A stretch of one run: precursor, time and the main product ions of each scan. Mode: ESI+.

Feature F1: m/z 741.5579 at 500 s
Mass | 265.253 | 339.289 | 357.297 | 379.284 | 380.286 | 381.289 | 382.293 | 385.264 | 385.768 | 386.261 | 413.222 | 414.221 | 415.217 | 439.323 | 599.505
Intensity | 10 | 5 | 3 | 62 | 100 | 74 | 23 | 6 | 2 | 3 | 15 | 3 | 6 | 2 | 2

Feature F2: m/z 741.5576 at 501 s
Mass | 184.077 | 247.242 | 265.256 | 283.265 | 339.290 | 357.304 | 379.284 | 380.286 | 381.290 | 382.295 | 383.297 | 383.753 | 385.269 | 386.266 | 387.187 | 413.223 | 415.218 | 416.223 | 439.325 | 599.503 | 600.510 | 603.537
Intensity | 5 | 4 | 14 | 2 | 4 | 4 | 60 | 100 | 62 | 18 | 4 | 2 | 5 | 3 | 2 | 10 | 6 | 2 | 5 | 3 | 2 | 2

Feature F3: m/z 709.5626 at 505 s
Mass | 86.094 | 157.124 | 165.144 | 217.981 | 242.892 | 353.269 | 354.272 | 377.265 | 378.274 | 379.248 | 379.282 | 380.284 | 381.295
Intensity | 4 | 5 | 4 | 5 | 4 | 24 | 15 | 13 | 6 | 13 | 100 | 17 | 5

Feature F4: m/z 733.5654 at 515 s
Mass | 97.097 | 122.096 | 139.109 | 147.097 | 157.068 | 184.046 | 184.075 | 185.073 | 186.081 | 217.195 | 260.045 | 336.265 | 363.296 | 376.319 | 377.268 | 378.268 | 379.281 | 380.288 | 381.223 | 418.288 | 488.210 | 494.315 | 597.485 | 730.598
Intensity | 4 | 5 | 4 | 6 | 5 | 7 | 77 | 4 | 6 | 5 | 4 | 4 | 4 | 5 | 100 | 16 | 75 | 11 | 4 | 4 | 5 | 4 | 6 | 5

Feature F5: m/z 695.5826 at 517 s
Mass | 174.116 | 309.287 | 339.138 | 339.288 | 340.290 | 377.266 | 378.272 | 379.281 | 380.290 | 493.080
Intensity | 5 | 4 | 6 | 100 | 26 | 90 | 25 | 87 | 21 | 4

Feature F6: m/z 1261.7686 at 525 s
Mass | 186.078 | 204.089 | 205.090 | 366.141 | 367.144 | 368.146 | 572.530
Intensity | 5 | 19 | 2 | 100 | 14 | 2 | 2

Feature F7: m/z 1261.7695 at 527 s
Mass | 186.078 | 204.088 | 366.141 | 367.146 | 368.144 | 573.529
Intensity | 4 | 17 | 100 | 15 | 3 | 2

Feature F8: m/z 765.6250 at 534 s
Mass | 147.989 | 164.006 | 169.019 | 184.075 | 185.073 | 204.078 | 313.272 | 379.283 | 381.299 | 382.304 | 394.243 | 406.304 | 406.337 | 407.242 | 407.313 | 408.317 | 438.316 | 540.564 | 623.495 | 624.508
Intensity | 4 | 4 | 4 | 15 | 4 | 4 | 4 | 11 | 100 | 25 | 4 | 5 | 9 | 5 | 62 | 13 | 5 | 4 | 14 | 8

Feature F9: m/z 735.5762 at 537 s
Mass | 95.089 | 163.139 | 184.074 | 185.076 | 186.080 | 377.269 | 378.275 | 379.286 | 380.278 | 381.294 | 382.302
Intensity | 2 | 2 | 100 | 5 | 3 | 23 | 5 | 13 | 4 | 34 | 4

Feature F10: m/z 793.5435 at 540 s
Mass | 126.022 | 184.072 | 187.031 | 193.158 | 313.295 | 385.284 | 407.245 | 407.315 | 408.323 | 409.318 | 438.203 | 480.282 | 611.499 | 649.522 | 779.547
Intensity | 3 | 43 | 3 | 3 | 3 | 3 | 6 | 100 | 23 | 9 | 3 | 9 | 3 | 6 | 4

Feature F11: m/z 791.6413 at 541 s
Mass | 123.124 | 125.003 | 126.025 | 134.106 | 184.077 | 185.075 | 292.346 | 337.251 | 338.197 | 354.273 | 407.269 | 407.316 | 408.321 | 409.312 | 437.194 | 462.277 | 480.281 | 498.289 | 603.534 | 605.501 | 649.523 | 650.528 | 651.560
Intensity | 4 | 5 | 7 | 5 | 44 | 11 | 5 | 10 | 5 | 4 | 13 | 100 | 36 | 5 | 6 | 9 | 12 | 4 | 8 | 5 | 8 | 6 | 4

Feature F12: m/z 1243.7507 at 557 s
Mass | 186.079 | 204.089 | 366.040 | 366.139 | 367.141 | 368.137 | 528.210 | 536.505
Intensity | 8 | 13 | 2 | 100 | 18 | 3 | 2 | 3

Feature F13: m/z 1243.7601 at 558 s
Mass | 144.072 | 186.078 | 204.088 | 205.098 | 366.140 | 367.142 | 368.141 | 536.504 | 537.502
Intensity | 2 | 8 | 16 | 4 | 100 | 22 | 4 | 2 | 2

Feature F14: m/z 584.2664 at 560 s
Mass | 211.086 | 212.103 | 227.119 | 253.105 | 269.101 | 271.113 | 271.146 | 272.109 | 285.125 | 286.131 | 287.134 | 297.121 | 298.135 | 299.140 | 300.142 | 301.154 | 525.256
Intensity | 4 | 2 | 9 | 2 | 6 | 5 | 3 | 2 | 2 | 33 | 10 | 4 | 3 | 100 | 26 | 3 | 2

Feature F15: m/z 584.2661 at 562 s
Mass | 121.104 | 145.095 | 153.129 | 159.117 | 165.055 | 184.118 | 196.112 | 201.132 | 214.116 | 216.117 | 227.116 | 233.193 | 241.136 | 269.113 | 279.238 | 285.127 | 286.100 | 286.132 | 287.142 | 299.140 | 300.146 | 301.153 | 346.753 | 459.379 | 463.193 | 525.239
Intensity | 8 | 6 | 8 | 6 | 5 | 5 | 4 | 5 | 4 | 5 | 19 | 5 | 5 | 8 | 5 | 4 | 7 | 35 | 6 | 100 | 23 | 9 | 4 | 4 | 4 | 4

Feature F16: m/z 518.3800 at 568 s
Mass | 151.152 | 171.122 | 175.111 | 184.075 | 249.073 | 305.134 | 306.118 | 361.196 | 362.201 | 417.256 | 418.222 | 418.263 | 473.319 | 474.319
Intensity | 5 | 6 | 6 | 6 | 10 | 32 | 5 | 100 | 21 | 27 | 6 | 15 | 12 | 5

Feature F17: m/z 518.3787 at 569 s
Mass | 133.104 | 149.136 | 249.071 | 305.130 | 306.133 | 361.195 | 362.206 | 363.220 | 417.220 | 417.261 | 418.251 | 473.328
Intensity | 5 | 7 | 8 | 23 | 5 | 100 | 26 | 5 | 6 | 33 | 5 | 9

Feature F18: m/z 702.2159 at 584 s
Mass | 149.045 | 167.060 | 184.073 | 207.034 | 223.064 | 224.057 | 225.045 | 239.090 | 266.990 | 268.006 | 269.011 | 281.053 | 282.053 | 285.010 | 286.013 | 297.082 | 299.066 | 300.060 | 301.051 | 303.015 | 341.022 | 355.072 | 356.071 | 357.070 | 358.985 | 359.029 | 360.024 | 361.035 | 371.101 | 372.080 | 373.086 | 417.036 | 429.090 | 430.079 | 431.086 | 445.129
Intensity | 5 | 11 | 13 | 4 | 55 | 6 | 12 | 6 | 6 | 4 | 5 | 14 | 6 | 36 | 11 | 7 | 43 | 15 | 5 | 15 | 19 | 100 | 38 | 23 | 7 | 39 | 18 | 14 | 20 | 5 | 13 | 4 | 18 | 6 | 9 | 8

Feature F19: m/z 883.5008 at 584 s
Mass | 133.102 | 184.076 | 268.012 | 269.999 | 282.107 | 284.000 | 285.004 | 286.001 | 305.980 | 306.980 | 322.016 | 337.282 | 350.268 | 385.268 | 400.033 | 538.521 | 579.521 | 625.520 | 644.255 | 880.477 | 883.513
Intensity | 4 | 13 | 7 | 4 | 4 | 9 | 9 | 9 | 100 | 15 | 5 | 5 | 4 | 4 | 4 | 4 | 4 | 5 | 4 | 4 | 9

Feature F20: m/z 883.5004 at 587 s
Mass | 104.109 | 157.106 | 163.909 | 175.146 | 184.078 | 185.073 | 220.031 | 222.134 | 226.010 | 240.255 | 246.905 | 268.006 | 269.006 | 283.996 | 285.001 | 289.978 | 300.288 | 303.989 | 305.980 | 306.982 | 307.983 | 322.006 | 335.251 | 342.198 | 381.295 | 385.279 | 401.137 | 479.344 | 509.211 | 564.224 | 577.509 | 580.183 | 793.445 | 880.515 | 881.492 | 883.501
Intensity | 6 | 3 | 3 | 3 | 6 | 3 | 3 | 2 | 3 | 3 | 3 | 5 | 4 | 6 | 3 | 3 | 2 | 6 | 100 | 11 | 3 | 3 | 4 | 2 | 4 | 3 | 3 | 2 | 2 | 3 | 5 | 2 | 2 | 3 | 2 | 9

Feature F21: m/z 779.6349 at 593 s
Mass | 146.981 | 184.049 | 184.073 | 185.061 | 239.233 | 282.282 | 284.984 | 537.522 | 554.526 | 555.522 | 556.502 | 572.537 | 599.524 | 663.431 | 723.507
Intensity | 29 | 14 | 100 | 4 | 5 | 8 | 4 | 4 | 20 | 5 | 4 | 14 | 6 | 5 | 7

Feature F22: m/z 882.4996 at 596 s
Mass | 102.091 | 184.077 | 188.093 | 215.179 | 257.959 | 261.108 | 268.003 | 283.972 | 284.000 | 284.274 | 284.996 | 303.984 | 305.979 | 306.990 | 361.143 | 424.733 | 442.313 | 476.307 | 536.529 | 575.489 | 577.526 | 578.520 | 607.520 | 882.509
Intensity | 6 | 6 | 6 | 5 | 5 | 5 | 22 | 7 | 16 | 5 | 7 | 7 | 100 | 15 | 5 | 5 | 6 | 5 | 5 | 5 | 9 | 7 | 5 | 16

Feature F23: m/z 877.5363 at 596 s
Mass | 140.070 | 156.961 | 184.075 | 206.101 | 263.999 | 265.990 | 268.007 | 268.959 | 269.003 | 281.996 | 284.000 | 284.999 | 286.003 | 305.983 | 322.016 | 379.223 | 430.090 | 438.203 | 497.349 | 505.099 | 518.509 | 536.501 | 544.174 | 562.266 | 563.269 | 575.491 | 576.179 | 576.516 | 577.464 | 577.521 | 578.269 | 578.516 | 579.513 | 586.262 | 603.192 | 622.485
Intensity | 6 | 5 | 8 | 5 | 6 | 11 | 78 | 6 | 9 | 10 | 100 | 17 | 8 | 26 | 19 | 6 | 5 | 5 | 6 | 5 | 6 | 8 | 7 | 12 | 8 | 20 | 5 | 6 | 6 | 47 | 10 | 20 | 7 | 10 | 5 | 5

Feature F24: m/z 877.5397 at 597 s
Mass | 104.112 | 119.094 | 184.072 | 226.117 | 240.101 | 266.008 | 267.967 | 268.003 | 268.956 | 269.001 | 284.000 | 285.002 | 286.013 | 303.994 | 305.981 | 313.006 | 322.016 | 424.254 | 522.239 | 560.258 | 564.154 | 575.507 | 577.530 | 578.198 | 578.519 | 579.255 | 619.290 | 793.491 | 842.548
Intensity | 15 | 4 | 9 | 5 | 4 | 8 | 4 | 56 | 5 | 6 | 100 | 12 | 7 | 10 | 10 | 5 | 25 | 5 | 4 | 6 | 4 | 10 | 33 | 7 | 7 | 6 | 6 | 4 | 6

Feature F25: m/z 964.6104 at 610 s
Mass | 95.091 | 127.042 | 131.086 | 163.057 | 247.231 | 261.219 | 263.193 | 326.051 | 337.206 | 337.275 | 338.243 | 338.279 | 339.280 | 340.296 | 367.863 | 420.227 | 480.295 | 579.200 | 599.489 | 601.495 | 617.515 | 618.523 | 619.521 | 683.356 | 684.369 | 964.612
Intensity | 7 | 7 | 8 | 9 | 7 | 9 | 7 | 9 | 8 | 44 | 7 | 40 | 15 | 8 | 7 | 7 | 11 | 8 | 11 | 7 | 9 | 13 | 18 | 19 | 7 | 100

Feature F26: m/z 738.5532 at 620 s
Mass | 117.080 | 124.118 | 137.132 | 146.120 | 165.170 | 184.043 | 184.074 | 185.076 | 205.140 | 222.149 | 233.181 | 277.221 | 289.207 | 330.276 | 337.954 | 361.283 | 484.319 | 599.490 | 599.555 | 600.508 | 622.059 | 647.432 | 738.557
Intensity | 2 | 2 | 2 | 3 | 2 | 4 | 24 | 4 | 2 | 2 | 2 | 2 | 2 | 2 | 2 | 2 | 2 | 2 | 2 | 3 | 2 | 2 | 100

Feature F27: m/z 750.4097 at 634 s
Mass | 140.066 | 184.065 | 190.898 | 199.031 | 224.003 | 231.925 | 265.278 | 371.254 | 385.273 | 694.520 | 695.332 | 709.178 | 709.267 | 709.375 | 710.384 | 711.379 | 712.336 | 712.386 | 713.377
Intensity | 3 | 6 | 5 | 3 | 3 | 3 | 4 | 3 | 6 | 3 | 3 | 3 | 4 | 100 | 45 | 57 | 5 | 21 | 4

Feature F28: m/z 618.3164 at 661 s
Mass | 117.064 | 164.930 | 263.895 | 290.102 | 315.062 | 317.031 | 333.068 | 334.069 | 334.981 | 335.064 | 415.970 | 455.974 | 477.999 | 521.105 | 521.154 | 521.221 | 522.233 | 523.226 | 524.187 | 524.226 | 540.011 | 558.481 | 559.514
Intensity | 8 | 6 | 7 | 7 | 15 | 9 | 100 | 24 | 6 | 29 | 8 | 9 | 6 | 11 | 6 | 62 | 23 | 25 | 8 | 7 | 23 | 10 | 9

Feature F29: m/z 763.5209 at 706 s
Mass | 97.079 | 98.916 | 99.082 | 100.112 | 101.070 | 102.064 | 117.093 | 184.073 | 185.074 | 273.170 | 326.777 | 495.258 | 551.335 | 639.505 | 640.500
Intensity | 4 | 3 | 4 | 4 | 53 | 4 | 3 | 100 | 5 | 3 | 4 | 6 | 3 | 13 | 5

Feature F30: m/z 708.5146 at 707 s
Mass | 439.207 | 440.203 | 495.266 | 496.268 | 497.277 | 551.210 | 551.331 | 552.229 | 552.332 | 553.346 | 607.393 | 608.396 | 609.400 | 639.498 | 640.536 | 663.456 | 664.458 | 665.460 | 708.515
Intensity | 7 | 2 | 62 | 16 | 5 | 2 | 94 | 3 | 30 | 8 | 100 | 37 | 10 | 6 | 2 | 88 | 38 | 14 | 3

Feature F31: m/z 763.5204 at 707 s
Mass | 100.115 | 101.071 | 102.072 | 184.029 | 184.074 | 185.075 | 621.409 | 639.495 | 640.876 | 760.592
Intensity | 6 | 36 | 7 | 3 | 100 | 11 | 5 | 7 | 4 | 5

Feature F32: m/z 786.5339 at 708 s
Mass | 122.095 | 123.095 | 124.087 | 125.090 | 126.086 | 126.100 | 146.984 | 184.027 | 184.076 | 364.175 | 495.260 | 496.278 | 551.332 | 552.353 | 599.499 | 607.386 | 608.395 | 663.448 | 723.481 | 724.483 | 783.574
Intensity | 5 | 12 | 100 | 8 | 5 | 5 | 30 | 4 | 19 | 4 | 5 | 7 | 8 | 7 | 4 | 9 | 7 | 13 | 4 | 6 | 7

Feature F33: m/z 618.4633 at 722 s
Mass | 80.951 | 82.946 | 158.988 | 164.920 | 247.046 | 560.448 | 560.502 | 561.505 | 562.521 | 615.577
Intensity | 7 | 8 | 5 | 8 | 7 | 12 | 100 | 37 | 7 | 7

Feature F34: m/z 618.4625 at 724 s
Mass | 80.945 | 132.989 | 136.005 | 164.922 | 184.975 | 212.104 | 475.983 | 478.014 | 560.420 | 560.506 | 561.510
Intensity | 8 | 5 | 5 | 9 | 6 | 6 | 5 | 6 | 9 | 100 | 20

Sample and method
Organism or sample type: Mus musculus
MS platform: maXis
Treatment: gavage of Glycocholic acid
Health: healthy
Method: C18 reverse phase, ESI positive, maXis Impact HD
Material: duodenum
Extract: methanol-water (7:3)
Background: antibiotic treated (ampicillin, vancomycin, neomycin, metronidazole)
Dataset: Antibiotic Mice All Tissue
Accession: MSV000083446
